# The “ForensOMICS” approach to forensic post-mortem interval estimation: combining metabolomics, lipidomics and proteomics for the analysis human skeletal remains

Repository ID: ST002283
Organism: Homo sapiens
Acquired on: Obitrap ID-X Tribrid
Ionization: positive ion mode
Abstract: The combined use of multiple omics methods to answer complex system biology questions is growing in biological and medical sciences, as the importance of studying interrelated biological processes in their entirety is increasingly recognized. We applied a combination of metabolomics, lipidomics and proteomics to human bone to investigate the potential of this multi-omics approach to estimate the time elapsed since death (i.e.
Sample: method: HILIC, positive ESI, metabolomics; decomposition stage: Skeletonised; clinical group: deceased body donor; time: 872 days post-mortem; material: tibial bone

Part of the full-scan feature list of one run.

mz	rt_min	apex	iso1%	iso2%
101.059	7.80	3.7e5	11	-
100.075	7.80	1.3e5	-	-
288.076	7.80	5.1e4	-	-
305.156	7.80	4.6e4	-	-
437.235	7.80	4.3e4	-	-
131.117	7.82	2.1e5	5	-
141.958	7.82	5.3e4	-	-
306.891	7.83	1.5e5	-	-
140.995	7.83	9.4e4	-	-
308.887	7.83	6.3e4	-	-
534.386	7.83	4.4e4	-	-
512.821	7.83	4.0e4	-	-
133.085	7.83	4.0e4	-	-
114.091	7.84	7.0e4	-	-
288.191	7.84	5.3e4	-	-
142.991	7.84	4.7e4	-	-
331.001	7.84	4.6e4	-	-
638.698	7.84	4.0e4	-	-
371.298	7.84	3.9e4	-	-
578.413	7.84	3.9e4	-	-
130.159	7.86	4.1e5	-	-
797.495	7.87	3.8e4	-	-
548.362	7.88	4.5e4	-	-
422.383	7.88	4.5e4	-	-
754.472	7.88	4.3e4	-	-
126.054	7.89	3.0e5	-	-
173.461	7.89	9.2e4	-	-
174.956	7.89	4.0e4	-	-
216.159	7.91	2.2e5	10	-
313.150	7.91	8.5e4	-	-
942.469	7.91	4.1e4	-	-
240.133	7.91	4.0e4	-	-
636.778	7.91	3.8e4	-	-
130.159	7.92	4.2e5	-	-
230.185	7.92	1.7e5	-	-
400.186	7.92	4.1e4	-	-
343.005	7.93	5.7e4	-	-
147.076	7.93	4.4e4	-	-
288.004	7.93	4.4e4	-	-
716.023	7.93	3.8e4	-	-
177.043	7.94	8.3e4	-	-
338.049	7.95	2.5e5	-	-
713.065	7.95	2.4e5	15	74
285.046	7.95	2.0e5	-	-
711.068	7.95	2.0e5	-	-
340.047	7.95	1.9e5	-	-
283.049	7.95	1.4e5	-	-
336.052	7.95	1.2e5	-	-
709.071	7.95	1.1e5	-	-
717.059	7.95	1.1e5	-	-
342.044	7.95	8.4e4	-	-
391.053	7.95	7.9e4	-	-
179.040	7.95	7.4e4	-	-
393.050	7.95	7.3e4	-	-
554.056	7.95	7.2e4	-	-
552.058	7.95	5.9e4	-	-
719.056	7.95	5.6e4	-	-
553.057	7.95	5.4e4	-	-
497.059	7.95	4.1e4	-	-
551.060	7.95	4.0e4	-	-
287.043	7.96	1.4e5	-	-
446.053	7.96	9.9e4	-	-
444.056	7.96	8.5e4	-	-
499.056	7.96	6.2e4	-	-
289.040	7.96	5.5e4	-	-
448.050	7.96	5.2e4	-	-
290.001	7.96	5.1e4	-	-
143.081	7.96	5.0e4	-	-
874.071	7.96	5.0e4	52	-
501.053	7.96	4.1e4	-	-
395.047	7.96	4.0e4	-	-
345.002	7.96	3.9e4	-	-
150.112	7.99	1.9e5	-	-
211.068	8.00	5.2e4	-	-
460.311	8.00	4.7e4	-	-
189.086	8.01	1.2e5	-	-
229.154	8.01	1.0e5	-	-
328.232	8.01	7.7e4	-	-
416.285	8.01	6.0e4	-	-
130.049	8.01	5.9e4	-	-
263.138	8.01	5.6e4	-	-
284.206	8.01	4.9e4	-	-
172.060	8.01	4.7e4	-	-
879.609	8.01	4.0e4	-	-
175.057	8.02	1.0e5	-	-
652.410	8.02	8.7e4	-	-
799.555	8.02	7.2e4	-	-
237.027	8.02	7.1e4	-	-
372.259	8.02	6.7e4	-	-
731.456	8.02	6.6e4	-	-
523.334	8.02	6.0e4	-	-
537.675	8.02	5.9e4	-	-
611.386	8.02	5.5e4	-	-
246.967	8.02	4.9e4	-	-
708.510	8.02	4.3e4	-	-
244.971	8.03	5.8e4	-	-
241.963	8.03	7.7e4	-	-
159.112	8.03	4.0e4	-	-
358.055	8.04	2.0e5	13	-
380.037	8.04	8.1e4	-	-
